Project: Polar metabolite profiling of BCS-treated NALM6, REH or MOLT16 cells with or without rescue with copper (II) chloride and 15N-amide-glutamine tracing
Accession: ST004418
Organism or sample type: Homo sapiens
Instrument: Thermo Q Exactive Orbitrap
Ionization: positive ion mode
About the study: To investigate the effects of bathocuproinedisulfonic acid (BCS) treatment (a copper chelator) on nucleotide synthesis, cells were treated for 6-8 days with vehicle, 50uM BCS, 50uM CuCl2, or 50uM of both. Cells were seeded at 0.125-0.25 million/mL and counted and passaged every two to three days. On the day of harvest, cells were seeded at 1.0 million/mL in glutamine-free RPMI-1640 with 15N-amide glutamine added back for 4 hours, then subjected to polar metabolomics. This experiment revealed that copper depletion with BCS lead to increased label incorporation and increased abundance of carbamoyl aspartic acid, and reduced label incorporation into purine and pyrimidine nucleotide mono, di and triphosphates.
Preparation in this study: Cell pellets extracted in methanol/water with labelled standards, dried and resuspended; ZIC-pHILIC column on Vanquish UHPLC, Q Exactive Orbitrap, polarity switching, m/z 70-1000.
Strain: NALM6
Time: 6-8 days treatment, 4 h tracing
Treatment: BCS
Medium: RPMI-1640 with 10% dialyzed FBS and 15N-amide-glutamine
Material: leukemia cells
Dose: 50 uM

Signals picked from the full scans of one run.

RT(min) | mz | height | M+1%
7.24 | 188.092 | 9.0e4 | -
7.24 | 122.089 | 8.2e4 | -
7.24 | 230.186 | 7.9e4 | -
7.24 | 327.080 | 7.9e4 | -
7.24 | 166.061 | 7.9e4 | -
7.24 | 284.075 | 7.8e4 | -
7.24 | 135.102 | 7.8e4 | -
7.24 | 259.092 | 7.7e4 | -
7.24 | 286.053 | 7.1e4 | -
7.24 | 344.107 | 7.1e4 | -
7.27 | 121.081 | 4.8e5 | -
7.27 | 303.081 | 3.9e5 | -
7.27 | 289.102 | 3.7e5 | -
7.27 | 328.062 | 3.1e5 | -
7.27 | 244.081 | 3.0e5 | -
7.27 | 258.060 | 2.9e5 | -
7.27 | 109.040 | 2.2e5 | -
7.27 | 233.065 | 1.7e5 | -
7.27 | 128.034 | 1.7e5 | -
7.27 | 242.066 | 1.6e5 | -
7.27 | 199.072 | 1.6e5 | -
7.27 | 243.097 | 1.4e5 | -
7.27 | 121.040 | 1.3e5 | -
7.27 | 776.961 | 1.3e5 | -
7.27 | 317.085 | 1.3e5 | -
7.27 | 149.071 | 1.2e5 | -
7.27 | 433.107 | 1.1e5 | -
7.27 | 236.998 | 1.1e5 | -
7.27 | 277.054 | 1.0e5 | -
7.27 | 274.091 | 9.4e4 | -
7.27 | 183.077 | 9.2e4 | -
7.27 | 176.128 | 8.8e4 | -
7.27 | 348.993 | 8.2e4 | -
7.27 | 124.063 | 8.2e4 | -
7.27 | 315.081 | 7.4e4 | -
7.27 | 83.086 | 7.3e4 | -
7.27 | 326.107 | 6.7e4 | -
7.29 | 191.103 | 7.6e5 | -
7.29 | 75.076 | 7.5e5 | -
7.29 | 367.003 | 5.5e5 | 13
7.29 | 88.112 | 4.2e5 | -
7.29 | 184.061 | 3.8e5 | -
7.29 | 241.154 | 3.5e5 | -
7.29 | 167.082 | 3.2e5 | -
7.29 | 242.125 | 2.9e5 | -
7.29 | 201.051 | 2.7e5 | -
7.29 | 172.061 | 2.4e5 | -
7.29 | 201.087 | 2.3e5 | -
7.29 | 143.045 | 2.3e5 | -
7.29 | 137.071 | 1.8e5 | -
7.29 | 154.050 | 1.7e5 | -
7.29 | 125.035 | 1.7e5 | -
7.29 | 434.127 | 1.7e5 | -
7.29 | 421.144 | 1.6e5 | -
7.29 | 168.069 | 1.6e5 | -
7.29 | 538.005 | 1.5e5 | -
7.29 | 217.118 | 1.5e5 | -
7.29 | 371.053 | 1.5e5 | -
7.29 | 387.102 | 1.3e5 | -
7.29 | 290.240 | 1.3e5 | -
7.29 | 241.117 | 1.3e5 | -
7.29 | 425.139 | 1.3e5 | -
7.29 | 158.045 | 1.3e5 | -
7.29 | 353.117 | 1.2e5 | -
7.29 | 559.996 | 1.2e5 | -
7.29 | 347.096 | 1.2e5 | -
7.29 | 176.038 | 1.1e5 | -
7.29 | 140.034 | 1.0e5 | -
7.29 | 121.088 | 9.5e4 | -
7.29 | 373.123 | 8.6e4 | -
7.29 | 778.511 | 8.3e4 | -
7.29 | 241.082 | 8.0e4 | -
7.29 | 359.253 | 8.0e4 | -
7.29 | 181.061 | 7.9e4 | -
7.29 | 288.070 | 7.4e4 | -
7.29 | 96.044 | 6.9e4 | -
7.29 | 501.390 | 6.9e4 | -
7.31 | 137.082 | 5.3e5 | -
7.31 | 272.076 | 3.2e5 | -
7.31 | 318.080 | 2.1e5 | -
7.31 | 157.097 | 1.8e5 | -
7.31 | 158.093 | 1.6e5 | -
7.31 | 146.081 | 1.4e5 | -
7.31 | 176.093 | 1.3e5 | -
7.31 | 307.112 | 1.2e5 | -
7.31 | 137.035 | 1.1e5 | -
7.31 | 184.181 | 1.0e5 | -
7.31 | 244.093 | 9.8e4 | -
7.31 | 380.081 | 9.2e4 | -
7.31 | 200.056 | 8.6e4 | -
7.31 | 363.138 | 7.4e4 | -
7.34 | 229.081 | 3.2e5 | -
7.34 | 404.117 | 1.4e5 | -
7.34 | 116.077 | 1.3e5 | -
7.34 | 205.191 | 6.8e4 | -
7.36 | 289.054 | 2.4e5 | -
7.36 | 278.099 | 1.2e5 | -
7.39 | 384.152 | 6.5e5 | -
7.39 | 155.045 | 3.2e5 | -
7.39 | 320.077 | 2.0e5 | -
7.39 | 391.097 | 1.0e5 | -
7.39 | 357.080 | 7.8e4 | -
7.39 | 232.092 | 7.7e4 | -
7.41 | 322.075 | 4.6e5 | 18
7.41 | 138.092 | 8.4e4 | -
7.41 | 632.967 | 7.5e4 | -
7.44 | 319.063 | 3.5e5 | -
7.44 | 228.050 | 2.7e5 | -
7.44 | 174.998 | 1.8e5 | -
7.44 | 344.057 | 1.3e5 | -
7.44 | 341.046 | 1.3e5 | -
7.44 | 463.088 | 1.1e5 | -
7.44 | 157.134 | 9.4e4 | -
7.44 | 85.028 | 8.9e4 | -
7.44 | 145.134 | 6.6e4 | -
7.46 | 174.077 | 1.9e5 | -
7.46 | 213.160 | 1.8e5 | -
7.46 | 485.070 | 1.4e5 | -
7.46 | 293.105 | 1.2e5 | -
7.46 | 141.077 | 1.1e5 | -
7.46 | 304.065 | 9.7e4 | -
7.49 | 138.103 | 4.7e5 | -
7.49 | 130.098 | 4.6e5 | -
7.49 | 119.082 | 3.2e5 | -
7.49 | 99.075 | 3.0e5 | -
7.49 | 113.108 | 2.8e5 | -
7.49 | 155.093 | 2.7e5 | -
7.49 | 289.071 | 2.7e5 | -
7.49 | 150.103 | 2.6e5 | -
7.49 | 167.093 | 2.5e5 | -
7.49 | 169.109 | 2.2e5 | -
7.49 | 166.098 | 2.2e5 | -
7.49 | 381.044 | 2.1e5 | -
7.49 | 118.065 | 1.9e5 | -
7.49 | 309.064 | 1.9e5 | -
7.49 | 183.029 | 1.8e5 | -
7.49 | 140.118 | 1.8e5 | -
7.49 | 155.034 | 1.8e5 | -
7.49 | 152.118 | 1.7e5 | -
7.49 | 786.159 | 1.7e5 | 49
7.49 | 499.067 | 1.4e5 | -
7.49 | 169.145 | 1.4e5 | -
7.49 | 421.037 | 1.2e5 | -
7.49 | 183.124 | 1.2e5 | -
7.49 | 156.113 | 1.2e5 | -
7.49 | 380.143 | 1.2e5 | -
7.49 | 167.034 | 1.1e5 | -
7.49 | 84.056 | 9.6e4 | -
7.49 | 144.113 | 9.5e4 | -
7.49 | 261.107 | 9.5e4 | -
7.49 | 189.124 | 9.3e4 | -
7.49 | 182.092 | 9.1e4 | -
7.49 | 202.181 | 8.3e4 | -
7.49 | 293.086 | 7.9e4 | -
7.49 | 189.196 | 7.5e4 | -
7.49 | 302.242 | 7.4e4 | -
7.49 | 205.086 | 6.8e4 | -
7.51 | 206.102 | 8.0e5 | 12
7.51 | 308.133 | 6.8e5 | 13
7.51 | 137.082 | 6.7e5 | -
7.51 | 147.044 | 5.9e5 | -
7.51 | 192.087 | 5.6e5 | -
7.51 | 119.049 | 5.3e5 | -
7.51 | 321.128 | 4.4e5 | -
7.51 | 367.048 | 3.9e5 | -
7.51 | 139.123 | 3.6e5 | -
7.51 | 89.071 | 3.4e5 | -
7.51 | 194.103 | 3.1e5 | -
7.51 | 113.035 | 1.9e5 | -
7.51 | 173.045 | 1.8e5 | -
7.51 | 143.034 | 1.7e5 | -
7.51 | 256.092 | 1.7e5 | -
7.51 | 113.023 | 1.7e5 | -
7.51 | 135.067 | 1.2e5 | -
7.51 | 134.071 | 1.1e5 | -
7.51 | 453.173 | 1.1e5 | -
7.51 | 192.100 | 1.1e5 | -
7.51 | 281.139 | 9.2e4 | -
7.51 | 188.093 | 9.0e4 | -
7.51 | 91.054 | 9.0e4 | -
7.51 | 87.044 | 8.9e4 | -
7.51 | 178.159 | 8.9e4 | -
7.51 | 366.138 | 8.6e4 | -
7.51 | 198.149 | 8.2e4 | -
7.51 | 100.076 | 8.0e4 | -
7.51 | 349.038 | 7.7e4 | -
7.51 | 506.257 | 7.0e4 | -
7.51 | 297.133 | 6.9e4 | -
7.54 | 97.076 | 7.6e5 | -
7.54 | 156.075 | 6.1e5 | -
7.54 | 110.071 | 5.8e5 | -
7.54 | 122.072 | 5.4e5 | -
7.54 | 139.098 | 3.5e5 | -
7.54 | 128.082 | 3.3e5 | -
7.54 | 115.087 | 2.3e5 | -
7.54 | 229.154 | 1.9e5 | -
7.54 | 141.018 | 1.7e5 | -
7.54 | 76.039 | 1.7e5 | -
7.54 | 149.044 | 1.4e5 | -
7.54 | 102.066 | 1.4e5 | -
7.54 | 168.113 | 1.3e5 | -
7.54 | 703.008 | 1.3e5 | -
7.54 | 555.111 | 1.3e5 | -
7.54 | 142.061 | 1.2e5 | -
7.54 | 204.124 | 1.2e5 | -
7.54 | 221.085 | 1.2e5 | -
7.54 | 208.119 | 1.1e5 | -
7.54 | 220.119 | 1.1e5 | -
7.54 | 113.091 | 1.1e5 | -
7.54 | 161.082 | 1.0e5 | -
7.54 | 164.082 | 9.7e4 | -
7.54 | 184.108 | 9.2e4 | -
7.54 | 366.052 | 8.3e4 | -
7.54 | 189.114 | 7.2e4 | -
7.56 | 220.094 | 8.1e5 | 10
7.56 | 127.076 | 7.7e5 | -
7.56 | 197.045 | 4.0e5 | -
7.56 | 209.045 | 3.1e5 | -
7.56 | 144.096 | 2.2e5 | -
7.56 | 390.119 | 2.0e5 | -
7.56 | 399.144 | 1.4e5 | -
7.56 | 389.118 | 1.2e5 | -
7.56 | 129.092 | 1.2e5 | -
7.56 | 185.045 | 1.1e5 | -
7.56 | 170.118 | 9.2e4 | -
7.56 | 301.052 | 9.1e4 | -
7.58 | 262.091 | 3.9e5 | -
7.58 | 190.091 | 2.7e5 | -
7.58 | 138.066 | 2.3e5 | -
7.58 | 389.030 | 2.0e5 | -
7.58 | 301.031 | 1.9e5 | -
7.58 | 202.109 | 1.3e5 | -
7.58 | 150.076 | 1.3e5 | -
7.58 | 194.113 | 1.2e5 | -
7.58 | 377.087 | 1.2e5 | -
7.58 | 399.068 | 1.1e5 | -
7.58 | 75.055 | 9.7e4 | -
7.58 | 115.050 | 7.8e4 | -
7.58 | 181.029 | 6.8e4 | -
7.61 | 163.098 | 6.8e5 | -
7.61 | 178.109 | 4.3e5 | -
7.61 | 99.079 | 4.0e5 | -
7.61 | 179.093 | 3.7e5 | -
7.61 | 142.098 | 3.6e5 | -
7.61 | 165.114 | 3.6e5 | -
7.61 | 100.063 | 3.6e5 | -
7.61 | 125.082 | 3.2e5 | -
7.61 | 99.055 | 3.1e5 | -
7.61 | 192.124 | 2.5e5 | -
7.61 | 167.129 | 2.4e5 | -
7.61 | 129.102 | 2.3e5 | -
7.61 | 285.072 | 2.0e5 | -
7.61 | 194.140 | 2.0e5 | -
7.61 | 156.077 | 1.9e5 | -
7.61 | 180.125 | 1.9e5 | -
7.61 | 87.055 | 1.7e5 | -
7.61 | 125.084 | 1.7e5 | -
7.61 | 172.072 | 1.6e5 | -
7.61 | 109.076 | 1.5e5 | -
7.61 | 123.067 | 1.2e5 | -
7.61 | 166.109 | 1.2e5 | -
7.61 | 127.098 | 1.2e5 | -
7.61 | 156.066 | 1.1e5 | -
7.61 | 114.103 | 1.1e5 | -
7.61 | 179.129 | 9.0e4 | -
7.61 | 245.193 | 7.2e4 | -
7.63 | 227.055 | 5.5e5 | -
7.63 | 123.100 | 8.5e4 | -
7.66 | 88.076 | 8.5e5 | -
7.66 | 292.102 | 7.6e5 | -
7.66 | 187.072 | 7.5e5 | 9
7.66 | 164.056 | 6.0e5 | -
7.66 | 153.066 | 3.1e5 | -
7.66 | 234.076 | 1.8e5 | -
7.66 | 279.070 | 1.8e5 | -
7.66 | 144.029 | 1.6e5 | -
7.66 | 228.232 | 7.9e4 | -
7.66 | 213.087 | 7.3e4 | -
7.68 | 217.082 | 6.6e5 | 11
7.68 | 201.051 | 2.7e5 | -
7.68 | 169.061 | 1.8e5 | -
7.68 | 392.134 | 1.1e5 | -
7.68 | 275.074 | 9.4e4 | -
7.68 | 404.129 | 8.6e4 | -
7.68 | 205.191 | 6.9e4 | -
7.73 | 302.086 | 1.3e5 | -
7.78 | 308.036 | 8.9e4 | -
7.78 | 148.097 | 7.6e4 | -
7.78 | 352.320 | 7.2e4 | -
7.81 | 162.040 | 3.8e5 | -
7.81 | 286.054 | 2.1e5 | -
7.81 | 221.113 | 1.8e5 | -
7.81 | 426.123 | 1.1e5 | -
7.81 | 317.096 | 9.2e4 | -
7.81 | 380.117 | 8.1e4 | -
7.81 | 391.137 | 7.6e4 | -
7.83 | 225.072 | 7.1e5 | -
7.83 | 318.078 | 3.9e5 | -
7.83 | 261.060 | 3.0e5 | -
7.83 | 89.035 | 1.9e5 | -
7.83 | 154.990 | 1.8e5 | -
7.83 | 288.070 | 1.1e5 | -
7.83 | 123.041 | 1.0e5 | -
7.83 | 163.076 | 6.9e4 | -
7.86 | 175.090 | 6.9e4 | -
7.88 | 260.076 | 2.8e5 | -
7.88 | 144.066 | 2.5e5 | -
7.88 | 290.086 | 1.4e5 | -
7.88 | 251.987 | 8.7e4 | -
7.88 | 200.056 | 8.4e4 | -
7.88 | 257.026 | 8.2e4 | -
7.91 | 418.960 | 2.2e5 | -
7.91 | 329.047 | 1.7e5 | -
7.91 | 164.067 | 1.0e5 | -
7.93 | 274.103 | 7.8e5 | 14
7.93 | 147.029 | 7.7e5 | -
7.93 | 156.029 | 7.5e5 | 7
7.93 | 163.098 | 6.5e5 | -
7.93 | 341.144 | 5.7e5 | 14
7.93 | 136.087 | 5.6e5 | -
7.93 | 236.014 | 4.8e5 | -
7.93 | 154.098 | 4.4e5 | -
7.93 | 73.076 | 4.1e5 | -
7.93 | 113.071 | 4.0e5 | -
7.93 | 173.092 | 3.8e5 | -
7.93 | 126.066 | 3.4e5 | -
7.93 | 127.087 | 3.2e5 | -
7.93 | 131.082 | 2.9e5 | -
7.93 | 152.082 | 2.5e5 | -
7.93 | 193.109 | 2.3e5 | -
7.93 | 117.066 | 2.2e5 | -
7.93 | 170.093 | 2.1e5 | -
7.93 | 181.109 | 2.1e5 | -
7.93 | 129.066 | 2.1e5 | -
7.93 | 252.107 | 1.9e5 | -
7.93 | 165.077 | 1.7e5 | -
7.93 | 148.087 | 1.7e5 | -
7.93 | 139.087 | 1.5e5 | -
7.93 | 144.077 | 1.4e5 | -
7.93 | 142.061 | 1.3e5 | -
7.93 | 175.098 | 1.3e5 | -
7.93 | 116.082 | 1.3e5 | -
7.93 | 319.112 | 1.1e5 | -
7.93 | 144.113 | 1.1e5 | -
7.93 | 156.113 | 1.0e5 | -
7.93 | 255.043 | 1.0e5 | -
7.93 | 259.092 | 8.4e4 | -
7.93 | 379.086 | 8.1e4 | -
7.93 | 290.099 | 7.3e4 | -
7.93 | 202.181 | 7.0e4 | -
7.93 | 110.024 | 6.8e4 | -
7.93 | 180.087 | 6.7e4 | -
7.93 | 447.972 | 6.7e4 | -
7.93 | 243.097 | 6.7e4 | -
7.95 | 229.081 | 3.8e5 | -
7.95 | 246.000 | 3.5e5 | -
7.95 | 289.054 | 3.1e5 | -
7.95 | 209.049 | 1.4e5 | -
7.95 | 222.061 | 1.1e5 | -
7.95 | 380.147 | 7.9e4 | -
7.95 | 308.096 | 7.1e4 | -
7.95 | 135.102 | 7.0e4 | -
7.98 | 362.085 | 6.7e5 | 16
7.98 | 327.102 | 3.6e5 | 15
7.98 | 359.107 | 2.4e5 | -
7.98 | 385.127 | 1.5e5 | -
7.98 | 130.159 | 1.1e5 | -
7.98 | 311.107 | 7.6e4 | -
8.00 | 162.076 | 6.2e5 | -
8.00 | 155.129 | 1.5e5 | -
8.00 | 347.107 | 1.1e5 | -
8.00 | 328.021 | 9.3e4 | -
8.03 | 205.082 | 1.3e5 | -
8.03 | 237.108 | 9.3e4 | -
8.03 | 198.089 | 8.4e4 | -
8.03 | 212.056 | 7.7e4 | -
8.05 | 112.039 | 2.2e5 | -
8.05 | 177.114 | 1.6e5 | -
8.05 | 348.091 | 1.3e5 | -
8.05 | 245.126 | 8.7e4 | -
8.08 | 304.113 | 1.3e5 | -
8.08 | 74.024 | 7.0e4 | -
8.10 | 329.060 | 1.0e5 | -
8.13 | 149.082 | 3.4e5 | -
8.13 | 247.128 | 2.6e5 | -
8.13 | 518.257 | 7.9e4 | -
8.15 | 149.027 | 5.4e5 | -
8.15 | 172.067 | 5.3e5 | -
8.15 | 156.077 | 2.9e5 | -
8.15 | 203.056 | 2.2e5 | -
8.15 | 810.129 | 2.2e5 | -
8.15 | 384.091 | 1.8e5 | -
8.15 | 288.118 | 1.1e5 | -
8.15 | 370.073 | 7.0e4 | -
8.15 | 295.112 | 6.6e4 | -
8.18 | 139.050 | 8.1e5 | -
8.18 | 121.040 | 6.8e5 | -
8.18 | 256.045 | 5.4e5 | -
8.18 | 230.065 | 3.9e5 | -
8.18 | 248.076 | 3.2e5 | -
